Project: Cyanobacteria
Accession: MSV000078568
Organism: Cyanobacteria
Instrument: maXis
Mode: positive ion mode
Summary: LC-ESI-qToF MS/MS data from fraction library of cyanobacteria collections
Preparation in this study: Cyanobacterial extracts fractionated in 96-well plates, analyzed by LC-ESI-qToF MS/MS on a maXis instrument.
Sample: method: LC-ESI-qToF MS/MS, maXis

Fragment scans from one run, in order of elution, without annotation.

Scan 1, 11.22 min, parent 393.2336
STRONG (> 25 %): 226.9504 168.0381 158.9618 | MEDIUM (5–25 %): 391.2927 391.1889 391.1125 390.3619 390.2105 387.3065 381.3407 362.6856 354.1849 350.8032 329.2335 294.3561 285.8106 257.0791 248.1870 202.0026 198.1822 193.0935 167.0309

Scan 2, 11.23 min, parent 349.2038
STRONG (> 25 %): 347.2448 347.1753 347.0408 319.1425 287.1176 284.7953 210.9768 146.0239

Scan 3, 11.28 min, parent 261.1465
STRONG (> 25 %): 259.2830 259.1676 259.1160 257.7629 213.0144 188.9812 187.0600

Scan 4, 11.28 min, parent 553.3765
STRONG (> 25 %): 498.2806 497.2765 | MEDIUM (5–25 %): 551.3524 550.6282 509.5604 508.5426 500.2747 499.2824 442.2183 | WEAK (≤ 5 %): 551.8196 551.6282 550.5462 538.2912 537.4027 520.5773 443.2258 441.2157 318.1696 309.1321 303.1425 287.9348 109.0278

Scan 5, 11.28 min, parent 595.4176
STRONG (> 25 %): 497.2778 | MEDIUM (5–25 %): 593.5411 593.4175 593.3649 579.5047 553.3354 525.2875 499.2851 498.2776 496.8129 496.4049 442.2174 441.2150 423.8287 388.8560 362.9300 318.1696 294.9395 274.1557 226.9497 201.0988 158.9603

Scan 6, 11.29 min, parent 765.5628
STRONG (> 25 %): 763.5577 763.5078 761.5518 672.3469 634.8727 511.3443 510.3095 509.3122 504.3518 498.8946 496.2976 495.2943 354.2417 226.9505 158.9613 | MEDIUM (5–25 %): 661.5324 634.7947 560.9743 490.3263 456.8378 148.9269 136.1206

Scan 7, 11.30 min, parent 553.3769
STRONG (> 25 %): 498.2830 497.2772 | MEDIUM (5–25 %): 553.3807 551.6353 551.3591 550.6262 533.4191 532.4192 510.3594 509.5517 508.5437 499.2777 485.3616 442.2161 441.2141 385.1499 | WEAK (≤ 5 %): 465.5360 355.3516 261.2418 200.9550 105.0701 103.0541

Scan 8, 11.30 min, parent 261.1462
STRONG (> 25 %): 259.2874 259.1159 254.1141 244.1312 213.0871 206.9666 188.9813 178.9828 171.0603 100.0555

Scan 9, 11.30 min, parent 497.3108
STRONG (> 25 %): 495.5648 494.5622 362.9241 226.9499 | MEDIUM (5–25 %): 495.4102 495.3435 456.3141 455.3084 453.7845 428.2286 420.3818 363.0466 294.9355 270.3398 270.2736 269.2545 242.2472 212.1613 192.8147 176.1423 172.1084 158.9611

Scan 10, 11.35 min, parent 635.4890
STRONG (> 25 %): 570.4610 569.4517 498.9034 430.9150 362.9258 226.9514 158.9623 | MEDIUM (5–25 %): 633.4326 632.5650 632.4492 598.9119 569.3241 566.8896 379.2596 378.3553 378.2555 377.2462 364.9343 334.2773 317.2229 294.9327 228.9516

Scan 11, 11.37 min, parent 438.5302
STRONG (> 25 %): 435.3797 393.3672 372.9890 372.1657 371.1647 366.1669 364.8428 356.9481 346.7786 321.8763 299.1226 285.2968 282.2927 273.8496 266.8953 248.7775 242.2783 216.9212 180.1243 163.0732 135.0501 99.0784

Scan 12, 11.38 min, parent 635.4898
STRONG (> 25 %): 633.4227 600.8663 570.4575 570.3174 569.4483 509.3054 430.9114 362.9231 294.9651 226.9505 158.9607 146.1191 129.0694 | MEDIUM (5–25 %): 632.4347 582.6431 523.5642 498.8951 430.7059 429.3128 365.3181 326.2474 254.2888

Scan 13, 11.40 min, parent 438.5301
STRONG (> 25 %): 436.3495 436.2342 435.3449 399.3661 372.1709 371.1570 172.9423 | MEDIUM (5–25 %): 436.9049 436.2853 435.2258 415.2234 371.2190 280.1631 253.1569 250.2550 245.9757 244.1468 186.2266 185.0728 180.7953 158.9591 137.1280

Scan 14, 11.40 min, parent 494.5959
STRONG (> 25 %): 492.5659 492.4488 492.4090 468.3402 456.3155 453.7846 452.4035 430.9048 371.0579 362.9207 271.2766 270.3097 226.9504 207.9499 191.1711 | MEDIUM (5–25 %): 463.2672 447.3757 308.7859 291.8014 255.9386 205.0413 174.1090

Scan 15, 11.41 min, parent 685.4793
STRONG (> 25 %): 683.4313 | MEDIUM (5–25 %): 683.5324 665.6191 623.2262 593.1969 524.1835 522.6672 520.1948 463.3357 446.1010 434.2672 430.9291 407.2000 320.8701 291.2305 290.1039 265.9629 259.2672 236.1342 227.9576 226.9503 226.1013

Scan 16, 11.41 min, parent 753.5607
STRONG (> 25 %): 495.2923 | MEDIUM (5–25 %): 751.4847 750.5018 749.5185 711.3819 686.4214 685.4634 674.9147 559.3636 553.3640 524.8445 497.3044 496.2961 331.1873 315.2512 311.2576 283.1895 242.9168 237.2120 184.0696 129.0761 127.0378

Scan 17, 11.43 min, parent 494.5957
STRONG (> 25 %): 492.3245 491.3887 487.4392 463.2666 453.7842 395.2161 375.1865 362.9359 359.1582 352.7634 343.1074 284.2887 270.3101 257.2581 226.9503 214.2506 184.8804 178.2192 173.1699 158.9632 144.1374 142.1728

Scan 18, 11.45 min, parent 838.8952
STRONG (> 25 %): 566.8896 362.9261 226.9497 | MEDIUM (5–25 %): 836.6084 836.5436 836.4788 835.5434 805.2965 775.6678 770.8327 702.8639 674.2642 634.8879 522.8408 430.9146 401.9243 324.2018 294.9371 163.1445 158.9659 158.8865 139.0766

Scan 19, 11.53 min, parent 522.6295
STRONG (> 25 %): 520.5858 520.5716 519.4009 442.3234 434.5055 425.1964 402.3765 388.8521 356.9984 320.8536 284.7166 282.3071 273.8836 272.1964 262.2572 257.1255 252.8723 240.2636 226.2160 184.8949 133.1147 113.0614

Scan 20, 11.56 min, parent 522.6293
STRONG (> 25 %): 520.5735 520.5353 520.4301 519.8410 492.5497 454.1884 447.3555 388.8452 340.3491 326.3378 322.8624 321.2594 271.3198 271.1034 270.3110 265.9763 228.9568 226.9495 216.1111 186.8920 165.1642 111.0449

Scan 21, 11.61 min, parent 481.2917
STRONG (> 25 %): 479.3356 479.2235 478.5244 478.2913 442.2990 441.2928 441.2328 411.1242 378.2997 344.9195 344.0810 273.2694 253.1246 226.9665 158.9633

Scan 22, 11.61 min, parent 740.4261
STRONG (> 25 %): 620.2967 619.2863 587.2610 560.2719 559.2682 | MEDIUM (5–25 %): 737.5074 621.2969 612.5172 605.4677 588.2668 572.2391 524.8204 486.2072 474.2281 460.2162 458.2121 430.9161 403.0568 349.2169 226.9471 213.1389 158.9621

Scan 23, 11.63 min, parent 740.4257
STRONG (> 25 %): 620.2961 619.2888 559.2680 226.9486 | MEDIUM (5–25 %): 738.4844 677.4416 636.3619 612.4214 587.2634 566.9027 561.2757 560.2781 469.9293 462.2619 460.2998 450.2268 430.9093 428.8805 376.3181 364.9346 362.9307 131.0306

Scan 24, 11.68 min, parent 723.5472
STRONG (> 25 %): 721.4701 686.4379 685.4397 556.8662 496.2961 495.2900 486.3086 470.2857 469.2779 397.2299 379.9073 311.2539 243.0848 226.9509 | MEDIUM (5–25 %): 721.5695 721.3976 720.5452 719.8362 657.3853 289.0816 191.1797 185.0433

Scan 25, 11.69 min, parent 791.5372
STRONG (> 25 %): 724.5057 723.5017 | MEDIUM (5–25 %): 745.4968 726.5070 725.5227 689.4869 583.3359 518.2003 496.2919 495.2937 490.9094 486.3954 470.2775 469.2757 430.9081 400.1826 312.2692 226.9485 175.0771 139.1095 90.9780 | WEAK (≤ 5 %): 229.1375

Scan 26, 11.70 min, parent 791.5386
STRONG (> 25 %): 724.5081 723.5023 | MEDIUM (5–25 %): 726.4999 725.5127 496.2879 495.2926 469.2784 | WEAK (≤ 5 %): 759.0122 745.4824 722.8951 515.3992 473.3152 470.2737 362.9276 311.2534 311.1340 304.2251 281.0602 260.0724 231.0998 229.0771 158.9633

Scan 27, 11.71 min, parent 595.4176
STRONG (> 25 %): 593.5223 593.4384 593.2639 556.2946 548.5434 526.2928 519.4467 494.5659 459.2069 457.8516 425.3510 394.2166 384.9066 319.0855 283.1629 282.3162 269.3005 226.9559 186.8888 158.9668 112.0748 90.9760

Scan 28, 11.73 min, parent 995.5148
STRONG (> 25 %): 724.5095 723.5028 | MEDIUM (5–25 %): 993.6067 992.6151 991.6086 950.4258 914.8130 864.7870 813.5087 749.5158 745.4746 725.5248 725.4911 697.4863 496.3005 400.2191 379.9140 300.0778 273.1855 226.9509 195.0910 170.0965

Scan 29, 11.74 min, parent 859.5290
STRONG (> 25 %): 859.5381 724.5069 723.5020 | MEDIUM (5–25 %): 857.6473 792.8589 751.5244 725.5118 692.8631 561.2831 504.2601 496.3108 495.2918 494.5493 470.2777 469.2813 438.4971 333.2345 244.1383 244.0854 228.9662 226.9459 158.9621

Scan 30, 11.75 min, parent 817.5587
STRONG (> 25 %): 750.5199 749.5154 | MEDIUM (5–25 %): 771.5006 751.5217 496.2965 495.2881 | WEAK (≤ 5 %): 815.5150 535.2735 409.1020 311.2556 299.0728 241.0739 237.2182

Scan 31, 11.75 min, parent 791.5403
STRONG (> 25 %): 724.5052 723.5021 | MEDIUM (5–25 %): 791.5350 789.4342 788.8273 745.4841 728.5507 728.4469 727.6758 727.5593 725.5092 724.6937 723.6011 691.4806 690.4742 496.3477 496.2940 495.2903 469.2733 466.8210 443.1424 153.9800

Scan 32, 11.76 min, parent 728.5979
STRONG (> 25 %): 724.5039 709.5325 616.4594 615.4600 598.4496 597.4474 | MEDIUM (5–25 %): 726.5075 725.5034 710.5382 693.5233 686.4253 685.4319 614.4503 599.4551 580.4350 579.4302 547.4681 441.2593 395.2191 348.1995 311.2547 283.1301

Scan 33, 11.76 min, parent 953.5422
STRONG (> 25 %): 750.5217 749.5149 495.2921 | MEDIUM (5–25 %): 909.4785 908.4620 907.4691 817.5034 771.4970 765.5232 751.5267 631.2399 536.3136 535.2852 496.2970 487.1455 441.1378 299.0687 229.1281 226.9552 165.0847 158.9638 135.1148

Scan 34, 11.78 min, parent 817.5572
STRONG (> 25 %): 750.5204 749.5171 | MEDIUM (5–25 %): 751.5195 496.2952 495.2941 | WEAK (≤ 5 %): 815.5146 771.4922 752.5336 497.2987 473.3159 311.2575 259.0789

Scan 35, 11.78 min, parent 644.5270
STRONG (> 25 %): 391.2645 390.2603 346.2687 | MEDIUM (5–25 %): 642.5250 641.5829 641.4711 640.9412 596.4963 582.4562 544.4027 541.5042 518.3904 505.1488 431.3032 372.2511 348.3336 347.2754 292.2542 291.2453 290.2429 136.0343 111.0805

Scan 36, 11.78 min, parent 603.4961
STRONG (> 25 %): 601.5646 600.4017 559.5621 378.2857 375.2491 371.2463 347.2832 347.2121 337.1729 335.2569 291.2377 291.1897 284.2962 265.1718 203.1025 191.1080 190.1325 173.0761 153.1318 114.0536 107.0832 95.0801

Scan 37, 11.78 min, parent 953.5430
STRONG (> 25 %): 750.5197 749.5159 | MEDIUM (5–25 %): 951.6632 951.5436 950.5318 909.4756 908.4901 907.4661 886.5470 771.4980 752.5150 751.5241 750.3614 705.5186 535.2864 495.2948 454.2560 299.0632 226.9485 219.2147 185.0405 | WEAK (≤ 5 %): 159.9646

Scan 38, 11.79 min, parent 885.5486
STRONG (> 25 %): 750.5167 749.5159 | MEDIUM (5–25 %): 751.5204 495.2904 | WEAK (≤ 5 %): 883.6661 882.6883 882.4272 752.5242 621.7556 535.2709 497.2945 496.2946 473.3176 311.2594 226.9584 185.0378 181.0767 145.0568

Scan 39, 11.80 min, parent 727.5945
STRONG (> 25 %): 725.5101 724.5035 723.4998 709.5304 685.4343 615.4553 598.4479 597.4462 547.4701 311.2567 | MEDIUM (5–25 %): 725.5967 723.5751 710.5353 686.4326 616.4622 580.4425 579.4458 548.4800 519.4060 497.3079 441.2502 312.2581

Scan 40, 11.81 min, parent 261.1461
STRONG (> 25 %): 259.1075 250.0917 198.1662 133.9561

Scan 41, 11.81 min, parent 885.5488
STRONG (> 25 %): 750.5220 749.5168 | MEDIUM (5–25 %): 883.5590 881.6926 752.5254 751.5211 496.2950 495.2902 | WEAK (≤ 5 %): 883.7669 882.7145 882.6252 840.4930 752.6487 752.6050 751.6007 750.7106 689.7062 650.5735 588.4808 497.3004 358.3185 164.0686

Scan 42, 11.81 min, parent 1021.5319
STRONG (> 25 %): 750.5195 749.5172 | MEDIUM (5–25 %): 1019.7109 976.4699 975.4631 839.5036 799.6302 772.5020 771.4973 751.5142 641.4275 587.5349 535.2874 496.2900 495.2858 491.2841 312.2697 294.9335 243.1313 237.1418 226.9496 99.0448

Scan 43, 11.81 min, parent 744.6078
STRONG (> 25 %): 495.2924 311.2554 | MEDIUM (5–25 %): 496.2951 473.3079 312.2625 237.2194 219.2099 | WEAK (≤ 5 %): 744.6090 620.2919 589.2584 587.4761 565.4822 560.2717 548.4702 547.4734 243.0785 238.2219 219.0998 185.0420 127.0365 97.0975 57.0803

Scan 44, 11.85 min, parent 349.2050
STRONG (> 25 %): 347.3393 347.2707 347.2115 289.2529 261.2957 249.1362 198.0235 160.1720 134.1290

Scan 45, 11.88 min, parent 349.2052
STRONG (> 25 %): 347.3734 347.3400 347.2983 335.2472 319.0273 295.3334 281.1291 247.2515 125.1656

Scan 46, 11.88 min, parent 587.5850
STRONG (> 25 %): 585.7834 585.7134 585.6385 585.5904 585.5422 585.2147 585.1666 583.7324 551.5958 523.5165 521.4052 518.7039 421.4103 347.3022 328.3502 300.3357 282.2852 259.2419 229.1123 192.2394 177.2173 177.0372

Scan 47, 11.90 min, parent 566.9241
STRONG (> 25 %): 431.1207 363.1013 295.0797 227.0592 | MEDIUM (5–25 %): 564.8804 564.7717 532.6071 523.5704 522.8123 499.1413 433.1238 432.1250 364.1069 159.0392 | WEAK (≤ 5 %): 564.7311 547.7411 529.5593 524.1992 520.8135 438.7111 185.2243 91.0179

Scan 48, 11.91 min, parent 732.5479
STRONG (> 25 %): 729.8323 728.8154 698.8226 667.7907 595.5458 535.6330 431.1243 409.3514 367.3080 364.1328 363.1013 357.3684 346.3007 306.0513 288.1076 257.1494 244.0592 227.0612 191.2357 177.1429 157.0311 147.0032

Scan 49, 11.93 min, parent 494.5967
STRONG (> 25 %): 363.1000 227.0584 | MEDIUM (5–25 %): 493.0313 492.9021 492.7885 492.5490 472.0180 464.0096 463.5080 455.0096 453.9979 447.9793 438.4863 432.9139 428.4808 295.0798 289.3155 288.3005 242.2465 226.2614 181.1693 159.0406

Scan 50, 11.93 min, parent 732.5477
STRONG (> 25 %): 730.8279 729.8472 729.7738 729.3678 728.8445 716.7798 580.8832 505.6151 457.0757 431.1206 399.4715 369.3694 365.3574 363.0986 351.3481 284.2014 261.1331 253.9957 245.2271 227.0624 217.1952 159.0367

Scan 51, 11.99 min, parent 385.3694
STRONG (> 25 %): 383.4623 383.4237 383.3960 379.0019 371.4088 277.2864 245.1706 231.2805 177.1984 176.0502 171.1922 147.1866 124.0029 123.1376 109.1145 97.1121 95.1335

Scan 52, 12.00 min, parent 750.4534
STRONG (> 25 %): 711.7229 710.7249 709.7216 | MEDIUM (5–25 %): 713.7308 712.7257 633.6101 | WEAK (≤ 5 %): 748.9372 748.2046 747.9158 747.2092 714.7287 695.6837 694.6862 693.6820 678.9274 653.6425 631.7301 559.5398 496.5242 495.5320 402.1220 227.0584

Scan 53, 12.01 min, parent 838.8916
STRONG (> 25 %): 567.1624 227.0591 159.0414 | MEDIUM (5–25 %): 775.9161 771.8549 771.2246 739.8765 703.2096 687.7918 635.1743 559.5164 499.1404 487.5919 432.1358 431.1197 373.3423 363.0996 322.0354 295.0763 228.0798 201.0748 201.0424

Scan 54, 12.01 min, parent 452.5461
STRONG (> 25 %): 450.5408 450.4451 411.2877 393.3953 388.4398 386.3513 385.3541 384.4402 356.0229 329.2417 266.0914 191.0763 125.1497 105.1209

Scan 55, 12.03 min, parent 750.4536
STRONG (> 25 %): 711.7245 710.7267 709.7235 | MEDIUM (5–25 %): 713.7308 712.7279 | WEAK (≤ 5 %): 747.2026 695.6827 693.6852 633.6091 227.0578

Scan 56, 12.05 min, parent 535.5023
STRONG (> 25 %): 533.7314 533.6779 533.6050 533.5088 532.7271 532.6064 266.0902 227.0628 217.0248 | MEDIUM (5–25 %): 533.8000 533.1165 532.8613 532.2870 490.0280 473.0394 457.5548 431.1247 402.1284 363.1014 279.3064 199.0763 130.0477

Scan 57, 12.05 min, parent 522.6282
STRONG (> 25 %): 520.8417 520.5757 485.5038 482.6961 479.5303 457.5037 457.0652 455.5343 453.3864 431.1168 419.5057 389.0378 387.2260 329.3479 321.0222 318.0511 289.2796 285.2408 179.1154 167.8754 159.0416 136.1360

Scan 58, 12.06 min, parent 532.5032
STRONG (> 25 %): 227.0594 | MEDIUM (5–25 %): 530.5660 529.8082 525.2145 517.0208 499.1305 492.5785 455.5385 454.0017 453.0181 417.3962 371.3463 363.0936 349.4328 325.1811 288.9513 276.7911 267.0872 199.1887 179.0088 164.1586 159.0389

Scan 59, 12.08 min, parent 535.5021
STRONG (> 25 %): 533.7363 532.7258 507.5083 495.5380 454.0009 266.0925 130.0487 | MEDIUM (5–25 %): 533.5439 533.4995 521.4338 519.2449 499.1386 497.4232 478.7800 472.0173 447.4289 435.4277 432.9775 431.1160 263.2292 227.0570 201.1289

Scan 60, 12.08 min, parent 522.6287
STRONG (> 25 %): 520.8343 520.7877 520.5068 519.5770 519.4885 506.8134 494.7982 478.7931 457.0588 455.2234 455.1937 448.3432 413.4718 385.3904 385.3552 341.3777 331.0057 321.0203 222.1812 184.9725 174.1306 133.1513
